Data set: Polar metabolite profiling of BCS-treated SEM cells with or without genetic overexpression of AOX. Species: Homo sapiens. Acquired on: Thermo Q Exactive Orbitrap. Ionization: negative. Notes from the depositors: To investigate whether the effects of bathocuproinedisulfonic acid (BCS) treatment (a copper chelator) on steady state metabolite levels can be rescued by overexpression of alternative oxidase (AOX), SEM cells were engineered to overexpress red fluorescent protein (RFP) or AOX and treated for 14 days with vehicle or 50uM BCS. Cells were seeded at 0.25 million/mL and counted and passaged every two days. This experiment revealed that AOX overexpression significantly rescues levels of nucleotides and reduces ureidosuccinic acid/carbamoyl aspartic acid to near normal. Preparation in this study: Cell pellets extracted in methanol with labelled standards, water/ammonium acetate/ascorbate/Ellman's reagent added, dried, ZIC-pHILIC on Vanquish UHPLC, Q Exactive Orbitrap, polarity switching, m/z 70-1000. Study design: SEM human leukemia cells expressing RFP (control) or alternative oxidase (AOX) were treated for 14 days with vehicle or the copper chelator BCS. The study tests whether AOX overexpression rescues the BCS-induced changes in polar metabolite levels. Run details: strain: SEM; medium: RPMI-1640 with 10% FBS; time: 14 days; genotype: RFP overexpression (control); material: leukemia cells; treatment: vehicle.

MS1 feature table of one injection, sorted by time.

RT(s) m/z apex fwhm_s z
826 444.942 1.4e5 11 -
826 441.943 1.2e5 11 1
826 685.100 1.2e5 9 1
826 146.046 8.1e4 15 -
826 284.041 8.0e4 9 1
826 172.062 7.9e4 11 -
826 209.009 7.3e4 11 -
827 447.942 2.2e5 10 1
827 445.941 1.4e5 10 -
827 289.020 8.6e4 11 -
827 364.027 1.9e5 13 -
827 159.527 1.7e5 11 -
827 502.013 1.6e5 9 1
827 446.943 1.1e5 11 -
827 342.032 7.4e4 11 -
827 137.024 7.3e4 324 -
828 358.018 8.0e4 12 -
828 516.966 6.6e4 20 -
829 89.024 6.9e5 54 -
830 117.019 5.2e5 90 -
832 96.977 9.0e4 327 -
839 127.076 7.2e4 319 -
846 75.009 4.7e5 12 -
847 237.124 1.3e5 315 -
849 195.086 2.8e5 23 -
849 112.988 1.7e5 6 -
850 131.082 6.0e5 17 1
850 347.026 3.0e5 18 -
850 178.060 1.1e5 22 -
851 369.198 1.4e5 15 1
851 379.206 1.3e5 14 -
851 235.079 8.2e4 23 -
852 156.078 6.8e4 17 -
853 183.113 1.3e6 18 -
853 172.958 5.9e5 228 -
853 111.009 5.7e5 29 -
853 232.925 1.2e5 25 -
853 205.094 1.2e5 22 -
855 138.093 1.8e5 20 -
855 142.999 1.1e5 141 -
858 362.993 8.0e4 3 -
864 75.009 4.7e5 33 -
864 116.928 4.0e5 40 -
867 112.988 2.0e5 9 -
867 272.883 1.5e5 35 -
867 442.932 8.9e4 14 1
870 194.906 5.4e5 47 -
872 195.906 9.0e4 40 -
877 254.981 5.2e5 11 1
877 213.999 1.9e5 165 -
878 112.937 8.6e4 16 -
883 149.009 9.1e4 324 -
887 519.049 8.5e4 16 1
889 75.009 4.2e5 14 -
892 258.921 1.1e5 266 -
894 112.988 1.7e5 9 -
895 318.848 6.9e4 107 -
903 254.981 1.1e5 14 -
909 75.009 4.3e5 12 -
909 198.954 7.7e4 285 -
914 238.892 1.1e5 14 -
915 75.009 4.4e5 9 -
917 138.020 1.0e6 6 -
917 89.024 6.8e5 8 -
917 137.036 1.1e5 327 -
918 213.981 4.4e5 28 1
920 432.942 1.3e5 17 1
920 410.988 8.0e4 14 -
920 212.973 7.6e4 20 -
922 378.988 2.8e5 15 -
922 167.975 9.2e4 19 -
922 366.970 9.0e4 17 1
922 322.980 8.7e4 16 -
925 75.009 4.5e5 8 -
925 168.984 9.2e4 20 -
926 426.955 1.1e5 11 -
928 112.988 1.7e5 8 -
931 135.945 1.0e5 312 -
934 444.947 1.0e5 20 1
934 112.988 1.1e5 6 -
935 111.009 4.2e5 6 -
937 166.054 1.9e5 327 -
939 141.002 1.2e5 16 -
939 335.008 1.0e5 19 -
940 406.902 1.1e5 168 -
943 112.988 1.5e5 5 -
945 75.009 4.0e5 33 -
948 93.019 9.3e4 34 -
949 129.092 3.2e5 34 -
951 89.024 7.0e5 11 -
954 271.987 9.1e4 14 1
956 93.019 8.1e4 23 -
957 111.009 4.5e5 6 -
963 154.947 1.8e5 228 -
967 75.009 3.8e5 9 -
968 363.977 1.8e5 16 1
970 89.024 6.1e5 6 -
970 111.009 5.0e5 8 -
971 173.957 6.8e4 219 -
976 111.009 4.7e5 5 -
976 112.988 1.4e5 9 -
982 156.943 7.1e4 205 -
984 112.988 1.5e5 5 -
991 129.092 2.8e5 30 -
999 112.988 1.3e5 16 -
1004 328.925 1.7e5 158 -
1010 112.988 1.1e5 8 -
1020 111.009 4.6e5 16 -
1021 89.024 6.6e5 33 -
1021 129.092 2.9e5 42 -
1026 111.009 4.7e5 8 -
1026 96.970 2.8e5 82 -
1026 112.988 1.4e5 12 -
1030 250.947 1.2e5 137 -
1030 314.886 7.6e4 120 -
1034 112.988 1.2e5 8 -
1037 254.919 7.3e4 83 -
1038 111.009 4.8e5 11 -
1038 172.970 9.0e4 117 -
1044 105.019 3.6e5 52 -
1046 112.988 1.2e5 6 -
1050 396.960 1.0e5 36 -
1052 94.993 2.2e5 110 -
1054 394.965 1.2e6 38 1
1054 154.960 6.8e4 120 -
1055 147.030 3.6e5 11 -
1057 204.913 8.1e4 92 -
1059 129.092 3.1e5 97 -
1059 244.906 7.7e4 36 -
1066 135.030 8.7e5 290 -
1066 140.978 4.7e5 5 -
1066 99.009 3.3e5 61 -
1066 129.030 1.1e5 330 -
1069 895.373 1.9e5 4 -
1069 127.003 1.7e5 9 -
1069 122.962 1.2e5 4 -
1069 188.929 1.1e5 6 -
1069 200.957 9.0e4 10 -
1071 95.980 1.4e5 327 -
1071 146.025 8.4e4 322 -
1071 350.870 7.6e4 6 -
1071 93.019 7.4e4 98 -
1072 412.886 8.0e4 6 -
1072 228.913 7.4e4 3 -
1072 298.047 1.3e5 6 -
1072 71.013 1.3e5 12 -
1074 188.930 2.3e5 6 -
1074 185.155 1.3e5 328 -
1074 456.834 9.6e4 6 -
1074 169.087 8.8e4 322 -
1074 438.929 8.1e4 12 -
1074 500.815 7.6e4 3 -
1075 246.898 1.1e6 20 -
1075 286.890 8.9e5 23 -
1075 352.862 7.9e5 18 -
1075 392.855 5.9e5 22 -
1075 162.966 3.5e5 12 -
1075 354.860 2.3e5 15 -
1075 220.919 1.9e5 7 -
1075 714.757 1.1e5 6 -
1075 76.199 8.0e4 6 -
1075 390.922 7.9e4 15 -
1075 408.856 6.9e4 9 -
1077 180.926 7.4e5 31 -
1077 150.962 3.7e5 35 -
1077 188.948 2.4e5 7 -
1077 182.989 2.3e5 38 -
1077 694.760 2.0e5 2 -
1077 103.413 1.9e5 10 -
1077 85.752 9.9e4 6 -
1078 509.841 6.5e4 6 -
1078 362.891 8.8e5 27 -
1078 269.928 3.5e5 25 -
1078 248.895 3.0e5 18 -
1078 188.930 3.0e5 7 -
1078 498.818 1.9e5 25 -
1078 228.839 1.7e5 9 -
1078 683.777 1.5e5 20 -
1078 102.990 1.4e5 13 -
1078 315.401 1.4e5 6 -
1078 281.248 1.2e5 5 -
1078 335.397 7.3e4 9 -
1079 489.853 1.1e5 13 -
1079 293.919 8.2e4 12 -
1079 313.917 7.2e4 9 -
1080 732.094 6.2e5 20 -
1080 458.826 3.5e5 22 -
1080 719.098 2.5e5 18 -
1080 140.934 2.3e5 31 -
1080 185.976 2.2e5 32 -
1080 909.712 2.1e5 10 -
1080 646.790 2.0e5 16 -
1080 163.015 2.0e5 29 -
1080 454.851 1.9e5 4 -
1080 306.922 1.5e5 12 -
1080 417.902 1.4e5 25 -
1080 95.980 1.4e5 7 -
1080 138.999 1.4e5 12 -
1080 136.983 1.3e5 10 -
1080 87.973 1.3e5 7 -
1080 222.915 1.3e5 12 -
1080 401.080 1.1e5 6 -
1080 590.815 9.8e4 6 -
1080 392.938 9.1e4 10 -
1080 527.831 8.8e4 7 -
1081 368.384 1.5e6 22 -
1081 613.802 1.3e6 22 1
1081 440.797 1.3e5 22 -
1081 600.817 1.2e5 22 -
1081 460.824 1.1e5 11 -
1081 697.109 1.0e5 6 -
1081 506.754 9.4e4 6 -
1081 456.894 6.9e4 20 -
1081 202.952 1.4e6 31 -
1081 482.871 1.4e6 25 -
1081 272.921 1.2e6 9 -
1081 256.926 1.2e6 29 -
1081 864.723 1.1e6 22 -
1081 82.975 9.8e5 31 -
1081 789.408 9.7e5 19 -
1081 802.740 8.4e5 22 -
1081 970.688 7.9e5 22 -
1081 613.301 7.0e5 18 1
1081 547.827 6.9e5 22 -
1081 792.245 5.9e5 19 -
1081 91.639 5.3e5 20 -
1081 408.884 3.9e5 21 -
1081 620.814 3.3e5 16 -
1081 654.792 2.7e5 18 -
1081 103.413 2.6e5 10 -
1081 812.747 2.6e5 22 -
1081 726.779 2.6e5 20 -
1081 165.973 2.5e5 19 -
1081 832.743 2.4e5 12 -
1081 754.755 2.3e5 6 -
1081 388.887 2.2e5 6 -
1081 73.978 2.2e5 10 -
1081 82.973 2.1e5 31 -
1081 297.914 1.7e5 27 -
1081 349.389 1.6e5 12 -
1081 84.991 1.3e5 16 -
1081 387.878 1.3e5 9 -
1081 72.534 1.2e5 10 -
1081 100.219 1.2e5 26 -
1081 83.726 1.1e5 28 -
1081 73.727 9.2e4 25 -
1081 478.857 7.9e4 12 -
1082 348.888 8.6e5 22 -
1082 683.443 6.6e5 15 -
1082 468.855 4.8e5 24 -
1082 580.313 3.0e5 12 2
1082 440.924 1.4e5 26 -
1082 648.120 1.3e5 18 -
1082 661.775 1.2e5 18 -
1082 641.778 9.8e4 18 -
1082 540.820 8.3e4 9 -
1082 439.862 8.0e4 6 -
1082 253.927 7.7e4 9 -
1082 367.930 7.6e4 18 -
1082 758.758 1.6e6 22 1
1082 453.850 1.5e6 20 -
1082 230.936 1.1e6 29 -
1082 368.884 9.1e5 22 -
1082 950.692 8.6e5 20 -
1082 666.282 7.7e5 19 2
1082 686.280 6.9e5 19 2
1082 480.852 6.8e5 22 -
1082 895.373 5.9e5 18 -
1082 190.943 5.8e5 29 -
1082 696.774 5.5e5 7 -
1082 295.405 4.4e5 20 -
1082 171.960 4.2e5 25 -
1082 162.953 4.1e5 16 -
1082 878.214 3.2e5 20 -
1082 394.852 2.7e5 12 -
1082 931.194 2.2e5 22 -
1082 162.904 2.0e5 18 -
1082 70.313 2.0e5 10 -
1082 91.638 2.0e5 26 -
1082 574.820 1.9e5 20 -
1082 454.351 1.8e5 15 -
1082 76.200 1.7e5 9 -
1082 82.087 1.7e5 10 -
1082 608.789 1.5e5 11 -
1082 230.947 1.4e5 18 -
1082 400.656 1.3e5 19 -
1082 375.922 1.2e5 22 -
1082 100.001 1.2e5 15 -
1082 101.989 1.0e5 16 -
1082 84.309 7.5e4 6 -
1084 507.835 1.0e6 23 -
1084 277.925 5.2e5 25 -
1084 314.900 1.5e6 24 -
1084 96.988 1.2e6 35 -
1084 190.955 9.7e5 32 -
1084 296.907 9.4e5 24 -
1084 633.296 9.0e5 17 2
1084 719.265 8.2e5 16 2
1084 838.062 8.1e5 18 -
1084 754.087 8.1e5 20 -
1084 983.677 7.7e5 16 -
1084 522.862 7.5e5 23 -
1084 739.261 7.5e5 18 -
1084 826.733 5.9e5 22 -
1084 845.229 5.5e5 19 -
1084 228.920 5.4e5 31 -
1084 309.951 5.3e5 26 -
1084 865.729 3.8e5 16 -
1084 99.006 3.3e5 28 -
1084 124.972 3.0e5 34 -
1084 288.887 3.0e5 21 -
1084 188.930 2.9e5 10 -
1084 156.955 2.8e5 23 -
1084 182.923 2.7e5 25 -
1084 134.973 2.5e5 31 -
1084 909.037 2.2e5 12 -
1084 838.730 1.8e5 12 -
1084 85.752 1.6e5 9 -
1084 87.974 1.5e5 7 -
1084 242.947 1.4e5 24 -
1084 71.013 1.4e5 13 -
1084 444.894 1.0e5 4 -
1084 401.077 1.0e5 16 -
1084 662.772 9.3e4 6 -
1084 674.300 6.5e4 7 -
1085 560.317 5.2e5 20 2
1085 483.873 1.9e5 10 -
1085 363.886 1.8e5 20 -
1085 294.931 1.5e5 26 -
1085 80.012 1.5e6 34 -
1085 526.828 1.0e6 19 -
1085 296.920 1.0e6 29 -
1085 860.052 9.4e5 15 -
1085 402.884 7.9e5 25 -
1085 873.383 6.9e5 19 -
1085 898.210 4.4e5 16 2
1085 548.828 3.5e5 22 -
1085 334.880 3.3e5 22 -
1085 706.783 3.3e5 12 -
1085 754.421 2.9e5 16 -
1085 176.976 2.7e5 29 -
1085 229.022 1.9e5 20 -
1085 527.329 1.6e5 16 -
1085 284.958 1.5e5 13 -
1085 248.973 1.3e5 5 -
1085 555.809 1.3e5 13 -
1085 72.535 1.1e5 12 -
1085 350.929 1.1e5 15 -
1085 484.879 1.0e5 13 -
1085 146.987 9.6e4 9 -
1087 442.865 6.6e5 25 -
1087 484.850 6.5e5 22 -
1087 343.897 2.5e5 20 -
1087 460.826 8.2e4 9 -
1087 164.978 1.1e6 34 -
1087 931.696 7.8e5 20 1
1087 825.230 7.5e5 16 -
1087 269.958 6.8e5 23 -
1087 767.417 5.9e5 20 -
1087 228.943 5.2e5 26 -
1087 653.798 5.1e5 20 -
1087 588.836 5.0e5 20 -
1087 944.026 4.2e5 15 -
1087 167.961 3.9e5 32 -
1087 803.072 3.9e5 4 -
1087 673.799 3.6e5 19 -
1087 400.895 3.5e5 25 -
1087 567.831 3.1e5 21 -
1087 244.963 2.6e5 24 -
1087 825.062 2.6e5 18 -
1087 692.785 2.6e5 22 -
1087 895.708 2.5e5 4 -
1087 979.346 2.1e5 6 -
1087 873.715 2.0e5 16 -
1087 628.830 1.7e5 24 -
1087 246.942 1.7e5 22 -
1087 257.921 1.5e5 19 -
1087 694.805 1.2e5 19 -
1087 93.861 1.1e5 10 -
1087 378.886 1.1e5 15 -
1087 99.748 1.1e5 12 -
1087 687.283 1.1e5 7 -
1087 188.870 1.1e5 32 -
1087 984.178 1.1e5 6 -
1087 374.888 1.1e5 4 -
1087 97.526 9.5e4 10 -
1087 360.893 8.6e4 9 -
1088 508.836 4.9e5 23 1
1088 440.910 9.9e4 25 -
1088 564.792 9.7e4 22 -
1088 523.865 7.9e4 16 -
1088 908.710 1.4e6 20 -
1088 825.732 1.3e6 23 -
1088 772.249 8.8e5 19 -
1088 792.745 3.8e5 19 -
1088 838.396 3.6e5 18 -
1088 228.947 2.2e5 6 -
1088 951.192 2.1e5 10 -
1088 237.932 1.5e5 9 -
1088 294.881 1.5e5 7 -
